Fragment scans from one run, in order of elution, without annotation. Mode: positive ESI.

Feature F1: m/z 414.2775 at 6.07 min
181.095 4
188.813 4
197.139 7
202.035 4
209.124 4
225.039 4
237.126 100
238.136 17
239.137 9
249.039 4
255.131 5
257.035 6
280.195 4
281.091 4
281.282 4
295.156 4
312.244 4
313.169 4
315.172 86
316.177 16
318.250 3
319.196 3
353.273 4
377.289 4
379.363 7
399.070 3
407.052 4
411.329 5

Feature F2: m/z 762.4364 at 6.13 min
216.144 14
227.126 17
229.111 20
246.121 17
277.172 17
317.204 18
327.188 16
376.140 14
383.131 18
447.434 18
503.240 22
514.294 15
520.281 86
522.286 27
526.294 17
572.195 17
607.307 100
607.845 14
608.308 23
638.041 16
648.524 23
664.034 16
664.717 16
675.427 19
729.412 15
741.421 18
747.048 14
748.375 15

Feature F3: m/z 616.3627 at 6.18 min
197.129 15
227.104 38
237.117 16
244.129 100
245.129 22
294.141 15
302.977 17
306.978 14
330.176 42
336.274 16
363.159 18
429.268 18
433.250 20
459.068 15
462.242 14
475.849 14
479.148 17
507.507 14
526.937 14
550.234 18
562.390 15
595.321 15
607.316 49
608.306 20
608.339 15
610.850 14
612.922 14
614.436 20

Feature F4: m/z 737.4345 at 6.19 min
209.113 9
226.117 17
227.126 7
242.152 28
243.150 15
260.163 26
330.175 7
354.180 24
370.217 18
371.181 9
382.293 9
388.222 11
394.190 7
432.186 9
452.235 7
468.241 17
485.269 100
486.279 25
493.231 7
585.354 10
589.304 18
597.423 9
607.307 63
608.308 12
613.832 7
659.444 7
706.355 7
715.400 9

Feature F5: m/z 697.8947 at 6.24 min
192.097 16
198.125 13
226.130 17
227.121 12
229.181 18
261.153 15
264.134 15
311.256 12
324.166 12
358.904 12
362.226 13
381.254 16
382.297 14
390.174 36
393.122 20
407.190 100
432.264 12
527.552 22
540.348 15
576.858 13
590.283 13
607.304 22
609.024 13
611.770 13
635.298 15
641.295 19
653.258 12
659.423 17

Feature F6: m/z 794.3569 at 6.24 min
199.174 17
207.115 12
323.159 11
348.193 12
356.136 15
371.212 14
453.975 11
476.985 16
481.076 13
491.657 13
494.516 13
495.227 10
520.276 11
591.820 12
659.458 11
674.318 16
675.327 15
699.351 10
719.065 15
727.880 10
730.286 10
734.334 91
735.339 56
736.340 19
776.388 10
777.454 12
780.435 17
794.356 100

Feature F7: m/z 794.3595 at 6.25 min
195.018 6
199.168 7
231.043 7
244.129 12
292.207 13
305.157 7
353.224 13
369.054 7
494.249 6
495.254 9
520.273 9
550.070 6
607.325 6
609.079 7
614.281 7
621.078 7
630.539 8
674.304 11
681.293 8
698.317 8
707.823 12
710.845 8
731.234 7
734.342 52
735.342 11
736.334 20
753.373 9
794.359 100

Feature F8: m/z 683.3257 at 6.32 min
241.038 2
253.142 2
324.857 2
327.035 2
329.204 2
346.825 4
355.187 2
365.231 2
371.115 2
391.156 2
400.396 3
403.733 2
409.350 2
467.088 2
477.169 2
482.455 3
487.058 2
514.203 2
523.286 2
546.140 2
610.595 2
627.228 2
629.968 2
638.335 2
646.208 2
676.130 2
680.941 2
683.324 100

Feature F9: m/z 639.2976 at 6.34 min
255.075 11
282.183 7
327.183 7
335.225 8
339.123 6
355.181 6
371.120 6
375.047 9
381.164 8
383.222 8
407.179 8
425.013 8
427.007 7
434.141 7
437.224 8
442.206 9
449.149 7
458.984 7
465.183 8
473.197 10
486.991 7
530.009 9
535.676 7
605.028 7
623.232 7
624.256 10
637.261 10
639.298 100

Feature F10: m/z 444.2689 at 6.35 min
197.131 5
230.992 3
244.121 7
269.108 4
273.258 2
277.912 4
280.031 4
306.154 7
311.131 2
311.179 3
313.011 4
314.957 3
324.058 3
330.187 2
345.209 5
349.121 2
360.173 6
362.190 100
363.193 23
365.055 2
382.277 5
401.147 3
414.278 4
426.231 2
433.279 5
444.264 14

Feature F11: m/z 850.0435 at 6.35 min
255.163 6
299.297 6
360.883 7
483.268 7
489.870 8
498.832 5
511.013 9
515.036 6
519.065 6
520.279 5
531.717 6
539.284 6
612.886 8
620.810 6
657.427 5
661.155 9
664.070 7
682.125 7
697.142 5
709.252 5
719.091 6
760.987 6
777.331 7
790.345 5
808.001 100
809.014 15
822.538 8
843.413 6

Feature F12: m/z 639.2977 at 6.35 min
232.952 16
265.863 11
281.148 10
290.032 12
333.157 17
339.209 17
346.968 10
357.140 13
371.162 21
390.008 9
392.169 16
403.016 9
407.174 11
433.672 14
435.117 8
442.491 14
459.964 11
463.134 10
491.060 9
564.261 10
583.940 12
595.953 13
609.281 11
619.942 8
623.384 13
624.325 12
625.357 8
639.298 100

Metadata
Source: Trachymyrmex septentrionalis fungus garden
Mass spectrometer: maXis
Sample: method: C18 reversed phase, ESI, maXis Q-TOF; extract: dichloromethane/methanol; material: fungus garden
Data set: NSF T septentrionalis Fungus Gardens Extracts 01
